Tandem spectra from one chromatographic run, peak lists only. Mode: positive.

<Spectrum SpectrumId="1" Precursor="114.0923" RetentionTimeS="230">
<mz>114.091 96.088</mz>
<ab>1.000 0.102</ab>
</Spectrum>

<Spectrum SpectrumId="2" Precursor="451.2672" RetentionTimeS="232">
<mz>451.266 449.250 449.221 393.215 251.142 245.133 433.277 261.137 431.231 133.086 365.207 167.109 335.175 224.138 271.115 351.206 235.092 223.135 264.149 268.093 418.943 139.052 434.318 133.109 195.102 246.146 381.172 89.076 155.099 177.151 233.083 235.166 262.137 408.279 129.053 209.142</mz>
<ab>1.000 0.581 0.401 0.281 0.277 0.267 0.244 0.230 0.230 0.194 0.175 0.171 0.171 0.161 0.161 0.161 0.157 0.152 0.152 0.152 0.152 0.147 0.147 0.143 0.143 0.143 0.143 0.138 0.138 0.138 0.138 0.138 0.138 0.138 0.134 0.134</ab>
</Spectrum>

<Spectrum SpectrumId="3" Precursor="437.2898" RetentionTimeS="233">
<mz>437.285 435.236 435.269 177.116 212.146 171.073 377.247 419.240 421.239 173.132 389.126 325.155 126.105 220.931 233.081 251.084 123.046 149.092 181.085 211.097 295.115 335.181 435.518 361.257 382.659 93.069 99.086 121.066 151.112 165.071 212.102 264.230 172.070 177.087 189.137 128.062</mz>
<ab>1.000 0.314 0.285 0.092 0.092 0.089 0.089 0.089 0.089 0.086 0.086 0.084 0.081 0.081 0.081 0.081 0.079 0.079 0.079 0.079 0.079 0.079 0.079 0.076 0.076 0.073 0.073 0.073 0.073 0.073 0.073 0.073 0.071 0.071 0.071 0.068</ab>
</Spectrum>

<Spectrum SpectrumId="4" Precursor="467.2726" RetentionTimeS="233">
<mz>467.270 465.252 449.264 251.129 447.242 458.181 195.096 381.235 434.301 191.086 139.053 283.170 207.154 225.111 265.145 164.069 379.212 149.087 268.185 370.142 101.066 104.080 194.096 267.131 141.090 184.069 249.153 250.182 285.005 163.145 235.152 293.103 300.172 133.082 166.055 217.158</mz>
<ab>1.000 0.519 0.469 0.389 0.265 0.247 0.241 0.241 0.235 0.228 0.222 0.222 0.216 0.216 0.216 0.210 0.210 0.204 0.204 0.204 0.198 0.198 0.198 0.198 0.191 0.191 0.191 0.191 0.191 0.185 0.185 0.185 0.179 0.173 0.173 0.173</ab>
</Spectrum>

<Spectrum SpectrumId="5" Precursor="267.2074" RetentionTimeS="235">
<mz>267.205 204.177 233.155 244.180 250.148 136.120 122.103 188.147 249.183 129.917 186.123 251.164 259.166 251.210 174.058 197.129 222.174 235.108 238.107 245.072 249.141 100.052 127.115 185.084 127.086 177.119 138.133 189.129 118.098 205.176 225.091 151.117 223.159 231.131 171.102 190.141</mz>
<ab>1.000 0.241 0.174 0.165 0.165 0.161 0.156 0.152 0.152 0.147 0.138 0.138 0.138 0.134 0.130 0.130 0.130 0.130 0.130 0.130 0.130 0.125 0.125 0.125 0.121 0.121 0.116 0.116 0.112 0.112 0.112 0.103 0.103 0.103 0.094 0.094</ab>
</Spectrum>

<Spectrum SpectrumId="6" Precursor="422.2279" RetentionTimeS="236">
<mz>376.247 167.114 368.255 331.303 261.110 385.211 211.091 353.712 367.248 389.250 175.076 246.145 261.081 269.171 349.241 403.229 195.143 184.047 250.103 361.197 233.075 322.117 335.189 107.051 123.090 282.050 402.206 420.242 422.229 167.067 251.131 393.064 405.196 99.043 157.110 165.092</mz>
<ab>1.000 0.981 0.941 0.922 0.883 0.843 0.746 0.726 0.726 0.726 0.706 0.706 0.706 0.686 0.686 0.686 0.667 0.647 0.647 0.647 0.628 0.628 0.628 0.608 0.608 0.608 0.608 0.608 0.608 0.588 0.588 0.588 0.588 0.569 0.569 0.569</ab>
</Spectrum>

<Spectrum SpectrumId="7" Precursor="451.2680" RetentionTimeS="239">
<mz>451.267 449.245 433.260 335.181 415.233 283.152 333.166 406.306 251.116 272.195 289.172 171.107 212.164 217.146 251.163 327.179 241.158 309.098 431.273 237.143 305.171 357.229 358.194 403.181 109.063 127.077 151.072 243.134 276.185 329.203 165.099 177.087 179.054 317.139 365.196 412.216</mz>
<ab>1.000 0.426 0.399 0.237 0.232 0.228 0.228 0.224 0.215 0.162 0.154 0.149 0.145 0.145 0.145 0.145 0.140 0.140 0.140 0.136 0.136 0.136 0.136 0.136 0.132 0.132 0.132 0.132 0.132 0.132 0.127 0.127 0.127 0.127 0.127 0.127</ab>
</Spectrum>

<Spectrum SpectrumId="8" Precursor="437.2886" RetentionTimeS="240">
<mz>437.288 435.235 435.273 217.161 419.242 267.165 261.090 240.154 289.124 402.221 125.094 265.115 123.077 177.055 189.090 197.090 217.126 273.096 139.049 143.115 164.082 256.190 385.207 229.101 244.165 275.199 300.148 422.296 229.134 201.165 391.112 435.132 107.088 180.111 95.083 100.080</mz>
<ab>1.000 0.346 0.267 0.136 0.136 0.123 0.100 0.092 0.087 0.087 0.085 0.085 0.082 0.082 0.082 0.082 0.082 0.082 0.079 0.077 0.077 0.077 0.077 0.074 0.074 0.074 0.074 0.074 0.072 0.069 0.069 0.069 0.067 0.067 0.064 0.064</ab>
</Spectrum>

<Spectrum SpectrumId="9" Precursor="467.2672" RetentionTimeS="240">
<mz>467.267 449.260 251.126 465.257 202.107 409.217 447.252 216.126 464.276 217.143 279.065 252.132 233.154 257.192 277.165 351.177 251.156 261.064 166.142 177.132 186.047 367.182 452.246 132.082 256.184 111.045 191.073 207.097 310.165 323.161 325.160 326.168 429.174 465.172 122.078 265.138</mz>
<ab>1.000 0.320 0.281 0.264 0.251 0.225 0.203 0.190 0.177 0.169 0.169 0.165 0.156 0.156 0.156 0.147 0.143 0.143 0.139 0.139 0.139 0.139 0.139 0.134 0.134 0.130 0.130 0.130 0.130 0.130 0.130 0.130 0.130 0.130 0.125 0.125</ab>
</Spectrum>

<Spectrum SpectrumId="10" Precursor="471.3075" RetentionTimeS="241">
<mz>471.306 261.109 109.067 372.223 262.113 415.250 233.087 371.224 171.097 337.160 236.147 261.159 267.194 423.234 107.090 268.126 318.126 367.140 126.098 223.067 140.052 156.098 190.097 252.117 265.073 407.250 189.990 197.101 420.436 123.119 423.160 153.089 183.101 232.143 263.165 311.135</mz>
<ab>1.000 0.893 0.410 0.388 0.354 0.287 0.264 0.236 0.225 0.208 0.197 0.197 0.197 0.197 0.191 0.191 0.191 0.191 0.185 0.185 0.180 0.180 0.180 0.180 0.180 0.180 0.174 0.174 0.174 0.169 0.169 0.163 0.163 0.163 0.163 0.163</ab>
</Spectrum>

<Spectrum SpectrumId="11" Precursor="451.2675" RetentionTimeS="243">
<mz>451.266 449.258 335.183 433.258 393.221 209.080 245.140 165.092 377.189 336.184 183.101 431.256 291.227 243.158 275.128 153.052 179.144 437.232 277.105 143.110 225.110 231.136 415.230 141.093 449.169 203.152 215.108 228.131 381.254 421.171 169.125 295.138 95.064 133.103 337.972 343.080</mz>
<ab>1.000 0.245 0.231 0.197 0.184 0.156 0.138 0.134 0.127 0.120 0.118 0.116 0.109 0.102 0.098 0.091 0.091 0.091 0.084 0.082 0.079 0.077 0.077 0.075 0.075 0.073 0.073 0.073 0.073 0.073 0.070 0.070 0.068 0.068 0.068 0.068</ab>
</Spectrum>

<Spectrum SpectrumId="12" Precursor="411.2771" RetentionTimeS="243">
<mz>211.142 143.106 149.099 183.101 337.197 165.091 312.221 143.122 163.101 392.223 395.241 409.215 311.251 227.142 377.248 383.162 393.260 402.377 119.050 139.073 175.147 193.068 206.058 309.168 411.276 147.117 167.105 218.195 310.310 395.282 97.065 125.053 160.132 193.162 241.124 81.075</mz>
<ab>1.000 0.889 0.778 0.759 0.759 0.741 0.723 0.685 0.630 0.630 0.630 0.630 0.611 0.574 0.574 0.574 0.574 0.574 0.555 0.555 0.555 0.555 0.555 0.555 0.555 0.537 0.537 0.537 0.537 0.537 0.518 0.518 0.518 0.518 0.518 0.500</ab>
</Spectrum>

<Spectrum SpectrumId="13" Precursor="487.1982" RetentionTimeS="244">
<mz>325.145 485.238 261.111 177.058 195.099 222.158 191.075 385.782 394.245 469.248 439.229 484.290 151.112 194.121 209.072 318.172 200.011 163.114 233.093 249.111 256.975 366.175 133.105 153.094 283.121 398.249 197.112 301.156 181.108 241.143 431.181 451.271 340.129 359.182 117.074 133.063</mz>
<ab>1.000 0.624 0.394 0.388 0.297 0.285 0.260 0.255 0.255 0.255 0.242 0.242 0.236 0.236 0.236 0.236 0.224 0.218 0.218 0.218 0.218 0.212 0.206 0.206 0.206 0.206 0.200 0.200 0.194 0.194 0.194 0.194 0.188 0.188 0.182 0.182</ab>
</Spectrum>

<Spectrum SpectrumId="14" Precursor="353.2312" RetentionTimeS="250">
<mz>353.229 351.215 351.191 202.109 309.231 173.090 269.108 337.169 123.110 195.127 268.159 168.145 149.053 151.075 333.202 235.065 301.177 241.165 209.120 275.203 337.208 149.099 225.127 272.145 291.194 301.101 333.692 336.185 166.088 182.115 250.154 164.067 298.250 198.092 297.171 87.039</mz>
<ab>1.000 0.346 0.155 0.129 0.123 0.120 0.107 0.104 0.097 0.097 0.097 0.094 0.091 0.091 0.091 0.087 0.087 0.084 0.081 0.081 0.081 0.078 0.078 0.078 0.078 0.078 0.078 0.078 0.074 0.074 0.074 0.071 0.071 0.068 0.068 0.065</ab>
</Spectrum>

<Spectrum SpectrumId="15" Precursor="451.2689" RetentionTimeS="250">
<mz>451.267 449.251 293.136 153.089 165.127 302.187 335.178 390.199 433.253 149.133 391.211 165.014 115.115 229.158 121.053 191.107 235.092 337.113 177.093 179.142 239.149 356.233 430.244 449.200 107.090 175.108 155.111 248.136 341.202 249.210 137.095 144.108 209.114 251.120 301.108 333.197</mz>
<ab>1.000 0.824 0.204 0.185 0.185 0.181 0.176 0.176 0.176 0.171 0.162 0.157 0.148 0.148 0.144 0.144 0.144 0.144 0.139 0.139 0.139 0.139 0.139 0.139 0.134 0.134 0.130 0.130 0.130 0.125 0.120 0.120 0.120 0.120 0.120 0.120</ab>
</Spectrum>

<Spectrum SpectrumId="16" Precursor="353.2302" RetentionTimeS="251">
<mz>353.231 183.103 191.070 213.121 267.175 334.210 351.266 205.122 153.119 137.039 140.118 209.039 151.076 351.216 215.117 336.254 337.197 335.233 190.099 215.068 297.109 192.073 254.170 111.081 159.118 121.101 277.222 317.171 337.237 163.079 225.163 278.181 193.159 209.151 261.216 289.057</mz>
<ab>1.000 0.275 0.151 0.135 0.135 0.131 0.131 0.127 0.124 0.120 0.120 0.120 0.116 0.116 0.112 0.108 0.108 0.104 0.100 0.100 0.100 0.092 0.092 0.088 0.088 0.084 0.084 0.084 0.084 0.080 0.080 0.080 0.076 0.076 0.072 0.072</ab>
</Spectrum>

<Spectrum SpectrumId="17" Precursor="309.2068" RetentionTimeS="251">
<mz>119.083 121.099 233.158 291.209 131.004 273.186 208.124 205.136 109.092 129.119 141.095 99.082 189.132 152.105 274.153 293.214 159.123 163.104 135.077 125.096 127.075 137.130 85.066 191.142 286.081 115.077 175.116 307.194 135.044 248.164 254.072 205.087 236.086 277.225 209.085 307.151</mz>
<ab>1.000 0.982 0.875 0.732 0.714 0.678 0.660 0.643 0.625 0.625 0.625 0.607 0.607 0.571 0.571 0.571 0.553 0.553 0.518 0.500 0.500 0.500 0.482 0.482 0.482 0.464 0.464 0.464 0.446 0.429 0.429 0.393 0.393 0.393 0.375 0.375</ab>
</Spectrum>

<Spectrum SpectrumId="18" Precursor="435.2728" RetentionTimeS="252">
<mz>435.272 433.259 216.125 433.217 227.136 258.122 419.250 99.047 253.145 252.129 101.060 242.146 399.222 418.279 168.073 140.047 147.047 163.045 164.830 215.147 321.195 328.163 149.055 204.133 417.262 323.179 361.217 113.094 349.203 373.344 417.233 433.103 275.097 337.197 383.224 136.855</mz>
<ab>1.000 0.124 0.087 0.087 0.083 0.072 0.072 0.069 0.069 0.065 0.063 0.063 0.063 0.063 0.059 0.057 0.057 0.057 0.057 0.057 0.057 0.057 0.056 0.056 0.054 0.052 0.052 0.050 0.050 0.050 0.050 0.050 0.048 0.048 0.048 0.046</ab>
</Spectrum>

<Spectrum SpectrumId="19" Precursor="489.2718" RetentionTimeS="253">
<mz>245.138 283.155 471.258 284.152 207.138 301.154 470.238 469.242 209.120 453.261 436.318 302.178 376.181 130.078 226.120 309.168 206.087 227.127 113.090 247.174 291.190 329.138 187.146 191.110 427.229 452.262 472.259 174.074 193.118 193.160 303.088 305.133 259.211 261.106 85.063 121.103</mz>
<ab>1.000 0.615 0.556 0.530 0.504 0.393 0.393 0.376 0.359 0.350 0.342 0.333 0.325 0.316 0.316 0.316 0.308 0.308 0.299 0.299 0.299 0.291 0.282 0.282 0.282 0.282 0.282 0.273 0.273 0.273 0.273 0.265 0.256 0.256 0.248 0.248</ab>
</Spectrum>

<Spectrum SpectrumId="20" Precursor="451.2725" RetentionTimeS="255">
<mz>449.250 431.232 109.081 247.089 231.067 175.092 377.240 414.256 433.265 261.135 305.248 308.136 319.171 150.098 199.074 257.042 120.093 126.098 203.090 258.148 259.092 330.668 413.215 109.062 192.040 223.100 309.143 337.105 433.239 97.073 139.045 172.088 189.093 351.204 333.166 419.461</mz>
<ab>1.000 0.697 0.566 0.500 0.487 0.434 0.434 0.434 0.421 0.408 0.408 0.408 0.408 0.395 0.395 0.395 0.382 0.382 0.382 0.382 0.382 0.382 0.382 0.368 0.368 0.368 0.368 0.368 0.368 0.355 0.355 0.355 0.355 0.355 0.342 0.342</ab>
</Spectrum>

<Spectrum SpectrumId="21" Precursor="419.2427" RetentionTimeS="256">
<mz>419.237 417.232 177.071 385.188 393.866 417.163 103.056 351.102 108.089 287.174 241.137 95.060 200.970 275.204 354.675 181.090 207.068 181.050 334.169 379.173 401.275 144.108 167.070 208.139 217.082 404.253 199.125 225.043 273.115 385.246 97.061 347.325 417.326 165.053 205.090 249.059</mz>
<ab>1.000 0.477 0.406 0.312 0.305 0.297 0.289 0.281 0.273 0.258 0.250 0.242 0.242 0.242 0.242 0.234 0.234 0.227 0.227 0.227 0.227 0.219 0.219 0.219 0.219 0.219 0.211 0.211 0.211 0.211 0.203 0.203 0.203 0.195 0.195 0.195</ab>
</Spectrum>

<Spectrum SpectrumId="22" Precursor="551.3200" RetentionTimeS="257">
<mz>549.306 551.320 184.075 337.190 548.319 335.184 549.357 549.271 267.174 296.100 233.136 515.331 257.208 307.145 143.115 133.107 291.129 179.080 227.130 272.043 411.262 471.201 493.273 151.107 364.166 515.164 104.104 186.068 209.111 239.162 240.126 265.147 281.171 361.124 515.287 123.044</mz>
<ab>1.000 0.754 0.728 0.482 0.386 0.368 0.368 0.351 0.342 0.342 0.333 0.333 0.324 0.324 0.316 0.307 0.298 0.290 0.290 0.290 0.290 0.290 0.290 0.281 0.281 0.281 0.272 0.272 0.272 0.272 0.272 0.272 0.272 0.272 0.272 0.263</ab>
</Spectrum>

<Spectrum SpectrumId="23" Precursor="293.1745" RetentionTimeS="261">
<mz>293.173 123.040 275.196 135.132 176.145 175.045 275.164 109.067 111.081 277.209 100.070 183.102 191.180 217.156 219.100 135.084 149.097 205.128 91.057 191.153 145.109 184.099 207.146 277.179 166.104 161.096 165.094 179.118 101.067 125.060 291.197 177.085 235.137 235.181 209.152 236.132</mz>
<ab>1.000 0.485 0.331 0.294 0.257 0.250 0.250 0.243 0.235 0.235 0.228 0.228 0.228 0.228 0.221 0.213 0.213 0.213 0.206 0.198 0.184 0.184 0.184 0.184 0.177 0.169 0.162 0.162 0.154 0.154 0.154 0.147 0.140 0.132 0.125 0.125</ab>
</Spectrum>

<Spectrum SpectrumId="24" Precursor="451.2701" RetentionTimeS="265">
<mz>449.260 451.271 309.172 152.036 195.152 95.085 97.027 107.094 293.175 415.286 204.134 436.291 293.141 103.052 207.066 219.087 263.202 292.125 292.153 351.212 123.068 184.105 227.128 251.122 435.187 227.162 241.149 139.053 193.115 287.214 407.220 417.029 119.087 225.094 249.153 81.070</mz>
<ab>1.000 0.889 0.350 0.316 0.316 0.299 0.299 0.299 0.299 0.299 0.291 0.291 0.282 0.273 0.273 0.273 0.265 0.265 0.265 0.265 0.256 0.256 0.256 0.256 0.256 0.248 0.248 0.239 0.239 0.239 0.239 0.239 0.231 0.231 0.231 0.222</ab>
</Spectrum>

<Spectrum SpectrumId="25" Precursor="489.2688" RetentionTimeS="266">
<mz>227.128 471.258 181.120 245.137 289.168 283.153 182.123 183.104 487.328 469.305 441.673 472.267 125.103 163.119 145.119 167.072 226.090 487.252 228.129 263.150 109.100 343.294 439.232 335.183 137.130 231.139 205.121 210.091 251.121 254.144 261.080 293.174 315.191 319.082 425.247 168.054</mz>
<ab>1.000 0.684 0.400 0.340 0.326 0.284 0.251 0.246 0.237 0.233 0.214 0.214 0.209 0.191 0.186 0.186 0.181 0.181 0.177 0.177 0.163 0.158 0.158 0.153 0.149 0.149 0.144 0.144 0.144 0.144 0.144 0.144 0.144 0.144 0.144 0.140</ab>
</Spectrum>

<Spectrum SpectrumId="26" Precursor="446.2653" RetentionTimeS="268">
<mz>257.139 446.266 239.131 349.210 229.135 268.159 429.199 196.096 402.274 129.119 403.294 409.215 393.242 243.147 409.253 171.107 201.105 255.136 311.111 327.201 410.253 139.124 114.103 251.128 428.236 109.102 121.042 178.069 391.215 99.045 234.068 277.165 323.172 393.277 105.071 173.158</mz>
<ab>1.000 1.000 0.882 0.613 0.581 0.495 0.495 0.484 0.484 0.462 0.462 0.452 0.441 0.430 0.419 0.387 0.387 0.387 0.387 0.387 0.387 0.344 0.333 0.333 0.333 0.323 0.323 0.323 0.323 0.312 0.312 0.312 0.312 0.312 0.301 0.301</ab>
</Spectrum>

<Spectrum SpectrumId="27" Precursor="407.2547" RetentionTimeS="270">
<mz>407.254 139.048 121.042 141.128 405.219 205.198 337.771 270.122 335.225 204.178 372.245 101.060 183.138 388.281 151.073 197.079 317.128 374.198 291.197 311.195 389.260 129.053 99.080 246.172 290.215 405.278 130.094 293.165 229.141 205.127 283.068 307.185 371.192 392.243 123.112 166.067</mz>
<ab>1.000 0.272 0.132 0.129 0.121 0.118 0.118 0.107 0.107 0.104 0.104 0.098 0.093 0.093 0.090 0.090 0.090 0.090 0.087 0.087 0.087 0.084 0.081 0.081 0.081 0.081 0.079 0.079 0.076 0.073 0.073 0.073 0.073 0.073 0.070 0.070</ab>
</Spectrum>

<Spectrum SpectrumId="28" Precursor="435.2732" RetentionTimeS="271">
<mz>435.273 433.256 331.153 245.132 233.080 198.159 214.107 303.136 207.059 216.094 420.199 125.093 205.127 324.164 399.235 159.080 197.101 314.230 134.097 167.062 234.086 269.147 207.139 249.153 283.131 345.197 397.232 119.084 129.096 175.116 340.125 149.058 245.077 286.191 363.064 263.195</mz>
<ab>1.000 0.167 0.082 0.081 0.060 0.058 0.054 0.054 0.052 0.051 0.051 0.049 0.049 0.048 0.048 0.046 0.046 0.046 0.045 0.045 0.045 0.045 0.043 0.043 0.043 0.043 0.043 0.042 0.042 0.042 0.042 0.040 0.040 0.040 0.040 0.039</ab>
</Spectrum>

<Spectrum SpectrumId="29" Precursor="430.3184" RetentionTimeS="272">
<mz>395.279 413.253 271.157 395.242 396.283 209.154 295.230 377.263 424.767 359.258 411.265 273.165 197.093 250.144 258.129 371.235 410.279 139.051 296.238 414.196 155.109 217.144 221.165 333.252 390.203 125.100 145.049 151.107 156.117 258.186 181.021 189.112 203.149 164.120 272.155 396.229</mz>
<ab>1.000 0.927 0.609 0.491 0.482 0.473 0.391 0.391 0.382 0.354 0.354 0.336 0.327 0.327 0.327 0.318 0.309 0.300 0.300 0.300 0.291 0.291 0.291 0.291 0.291 0.282 0.282 0.282 0.282 0.282 0.273 0.273 0.273 0.264 0.264 0.264</ab>
</Spectrum>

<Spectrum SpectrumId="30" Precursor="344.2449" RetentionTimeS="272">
<mz>226.216 227.221 342.222 191.139 288.184 228.134 313.148 209.154 217.196 222.122 99.045 293.208 307.227 121.040 181.061 273.116 309.238 326.205 169.102 187.143 209.203 329.191 310.170 325.234 106.038 147.078 311.223 138.055 163.077 173.119 180.087 251.084 271.171 290.148 154.069 161.119</mz>
<ab>1.000 0.168 0.091 0.089 0.089 0.085 0.081 0.079 0.079 0.079 0.077 0.074 0.072 0.070 0.070 0.066 0.066 0.066 0.064 0.064 0.064 0.064 0.062 0.062 0.060 0.060 0.060 0.057 0.057 0.057 0.057 0.057 0.057 0.057 0.055 0.053</ab>
</Spectrum>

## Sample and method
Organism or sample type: Homo sapiens
Acquired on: maXis
Time: Week 11
Clinical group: healthy
Material: skin swab, upper back
Method: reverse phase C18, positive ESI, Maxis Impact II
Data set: Lululemon clothes study
